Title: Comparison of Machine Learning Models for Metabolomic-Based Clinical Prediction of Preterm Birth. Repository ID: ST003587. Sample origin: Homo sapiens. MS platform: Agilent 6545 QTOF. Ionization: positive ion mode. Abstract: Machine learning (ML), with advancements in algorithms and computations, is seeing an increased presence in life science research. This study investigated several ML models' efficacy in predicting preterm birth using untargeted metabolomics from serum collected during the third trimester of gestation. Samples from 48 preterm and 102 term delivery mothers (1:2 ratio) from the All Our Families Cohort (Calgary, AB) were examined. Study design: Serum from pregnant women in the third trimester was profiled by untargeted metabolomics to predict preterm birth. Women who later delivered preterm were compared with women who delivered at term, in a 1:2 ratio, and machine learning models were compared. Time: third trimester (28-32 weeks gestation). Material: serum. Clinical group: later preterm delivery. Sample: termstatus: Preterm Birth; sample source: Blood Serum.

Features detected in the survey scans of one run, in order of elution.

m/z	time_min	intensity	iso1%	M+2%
197.078	5.45	1.6e3	-	-
641.731	5.45	9.0e2	68	-
646.708	5.45	6.2e2	-	-
523.307	5.45	2.1e3	25	-
247.086	5.45	7.8e2	-	-
127.538	5.45	6.8e2	-	-
101.043	5.45	6.6e2	-	-
107.070	5.45	5.6e2	-	-
163.133	5.46	2.3e3	-	-
493.260	5.46	7.1e2	-	-
209.114	5.46	3.6e3	12	-
221.077	5.46	8.7e2	-	-
223.169	5.48	3.1e3	17	-
279.119	5.48	2.1e3	13	-
359.007	5.48	1.0e3	-	-
384.233	5.48	5.5e2	-	-
241.104	5.49	9.5e2	-	-
391.033	5.50	7.3e2	-	-
191.067	5.50	3.6e3	11	-
165.067	5.50	6.6e2	-	-
249.145	5.50	5.1e2	-	-
225.109	5.51	2.1e3	-	-
235.093	5.51	1.2e3	-	-
123.080	5.51	1.1e3	-	-
291.179	5.51	6.9e2	-	-
125.095	5.51	1.3e3	-	-
268.085	5.51	1.3e3	-	-
284.056	5.51	9.0e2	-	-
259.119	5.51	8.1e2	-	-
491.244	5.51	6.9e2	-	-
95.085	5.51	6.0e2	-	-
171.101	5.52	3.1e3	-	-
415.162	5.52	2.9e3	16	-
139.006	5.52	2.1e3	-	-
421.179	5.52	1.8e3	16	-
180.033	5.52	1.1e3	-	-
603.267	5.52	5.7e2	-	-
155.060	5.52	5.2e2	-	-
431.135	5.52	5.0e2	-	-
125.541	5.52	1.7e3	-	-
309.166	5.52	1.0e3	-	-
283.049	5.52	9.2e2	-	-
135.048	5.52	8.2e2	-	-
335.143	5.52	6.6e2	-	-
437.143	5.52	6.5e2	-	-
223.130	5.53	1.7e3	-	-
309.129	5.53	1.1e3	-	-
160.057	5.53	6.6e2	-	-
271.151	5.54	3.9e3	-	-
215.127	5.54	2.2e3	-	-
345.187	5.54	2.1e3	17	-
567.333	5.54	1.5e3	29	-
233.137	5.54	1.3e3	-	-
230.098	5.54	5.8e2	-	-
156.559	5.55	9.2e2	-	-
277.101	5.55	1.2e3	-	-
176.104	5.56	7.1e2	-	-
101.059	5.57	8.8e2	-	-
375.197	5.57	8.9e2	-	-
198.148	5.58	6.8e2	-	-
305.098	5.58	5.5e2	-	-
91.504	5.58	5.2e2	-	-
160.991	5.59	2.4e3	-	-
197.115	5.59	1.5e3	-	-
202.017	5.59	1.4e3	-	-
235.153	5.59	8.8e2	-	-
208.034	5.59	7.8e2	-	-
206.114	5.59	1.0e3	-	-
231.170	5.61	9.0e2	-	-
611.359	5.62	8.5e2	-	-
535.270	5.62	6.5e2	-	-
281.098	5.62	1.2e3	-	-
155.106	5.62	6.6e2	-	-
285.166	5.63	2.6e3	15	-
271.114	5.63	2.4e3	14	-
221.078	5.63	2.0e3	-	-
450.273	5.63	1.2e3	-	-
99.080	5.63	9.9e2	-	-
237.145	5.63	8.6e2	-	-
126.549	5.63	5.5e2	-	-
213.110	5.63	2.1e3	-	-
238.141	5.63	1.2e3	-	-
217.081	5.63	1.2e3	-	-
307.150	5.63	1.1e3	-	-
172.027	5.63	7.9e2	-	-
319.150	5.63	6.2e2	-	-
135.554	5.64	2.0e3	-	-
275.079	5.64	2.0e3	-	-
208.130	5.64	1.8e3	-	-
131.001	5.64	1.8e3	-	-
210.102	5.64	1.5e3	-	-
191.127	5.64	6.9e2	-	-
109.101	5.64	6.9e2	-	-
292.069	5.64	1.0e3	-	-
303.119	5.65	9.6e2	-	-
167.118	5.66	1.9e3	-	-
265.140	5.66	1.7e3	-	-
186.221	5.66	1.2e3	-	-
105.033	5.66	5.5e2	-	-
291.118	5.67	1.2e3	-	-
419.223	5.67	1.1e3	-	-
253.104	5.68	1.9e3	-	-
234.111	5.68	1.3e3	-	-
177.088	5.68	1.2e3	-	-
235.130	5.68	8.3e2	-	-
273.120	5.68	5.1e2	-	-
128.106	5.69	1.3e3	-	-
205.083	5.69	1.2e3	-	-
416.314	5.69	6.4e2	-	-
198.148	5.70	2.4e3	-	-
122.096	5.70	5.1e2	-	-
311.145	5.71	3.2e3	16	-
494.300	5.71	9.9e2	-	-
475.206	5.71	2.3e3	26	-
205.132	5.72	5.3e2	-	-
207.158	5.72	2.0e3	-	-
239.125	5.72	1.8e3	-	-
325.158	5.72	9.7e2	-	-
267.155	5.73	8.6e2	-	-
139.112	5.73	6.6e2	-	-
199.094	5.73	5.9e2	-	-
333.143	5.74	3.2e3	17	-
172.206	5.74	1.4e3	-	-
192.065	5.74	7.1e2	-	-
261.109	5.74	5.2e2	-	-
287.146	5.74	1.9e3	16	-
280.164	5.74	5.3e2	-	-
176.070	5.75	6.4e2	-	-
463.249	5.75	1.1e3	-	-
69.994	5.75	5.4e2	-	-
253.140	5.76	1.4e3	-	-
355.125	5.77	1.1e3	-	-
245.174	5.77	9.1e2	-	-
241.140	5.77	8.7e2	-	-
224.126	5.77	6.3e2	-	-
301.118	5.77	5.2e2	-	-
257.098	5.78	6.6e2	-	-
397.145	5.78	6.9e2	-	-
155.046	5.78	6.5e2	-	-
537.322	5.79	3.8e3	21	-
210.112	5.79	3.5e3	-	-
98.984	5.79	2.3e3	-	-
251.088	5.79	1.0e3	-	-
217.081	5.79	5.1e2	-	-
246.094	5.79	8.1e2	-	-
311.109	5.79	6.8e2	-	-
301.161	5.80	1.4e3	-	-
343.135	5.80	6.5e2	-	-
238.141	5.80	1.8e3	-	-
309.129	5.81	1.4e3	-	-
167.106	5.81	6.0e2	-	-
200.128	5.82	1.4e3	-	-
327.176	5.82	8.3e2	-	-
444.309	5.82	5.3e2	-	-
249.109	5.83	2.4e3	-	-
359.007	5.83	1.0e3	-	-
206.115	5.83	7.5e2	-	-
300.215	5.83	5.4e2	-	-
274.140	5.83	1.2e3	-	-
507.275	5.83	8.6e2	-	-
193.083	5.83	5.3e2	-	-
189.105	5.84	6.7e2	-	-
269.098	5.84	1.2e3	-	-
425.211	5.84	6.7e2	-	-
321.122	5.84	6.2e2	-	-
86.517	5.84	5.3e2	-	-
205.083	5.85	3.8e3	14	-
172.027	5.85	2.8e3	-	-
191.128	5.85	1.8e3	-	-
188.000	5.85	1.8e3	-	-
434.158	5.85	1.7e3	29	-
71.086	5.85	1.6e3	-	-
405.205	5.85	1.1e3	27	-
155.038	5.85	8.6e2	-	-
212.098	5.85	8.0e2	-	-
307.154	5.85	7.4e2	-	-
112.990	5.85	6.9e2	-	-
297.061	5.85	6.1e2	-	-
292.069	5.85	3.9e3	9	-
482.189	5.85	3.3e3	19	-
235.092	5.85	2.0e3	-	-
247.085	5.85	1.6e3	-	-
161.064	5.85	1.4e3	-	-
136.056	5.85	1.4e3	-	-
218.087	5.85	1.1e3	-	-
290.043	5.85	7.8e2	-	-
297.170	5.85	7.1e2	-	-
343.066	5.85	6.6e2	-	-
419.194	5.85	6.2e2	-	-
360.056	5.85	5.9e2	-	-
291.050	5.85	5.4e2	-	-
337.093	5.85	5.3e2	-	-
156.051	5.85	5.1e2	-	-
99.080	5.86	3.4e3	-	-
291.119	5.86	1.4e3	-	-
281.097	5.86	1.2e3	-	-
156.068	5.86	1.1e3	-	-
202.112	5.86	8.9e2	-	-
229.076	5.86	8.5e2	-	-
377.046	5.86	5.9e2	-	-
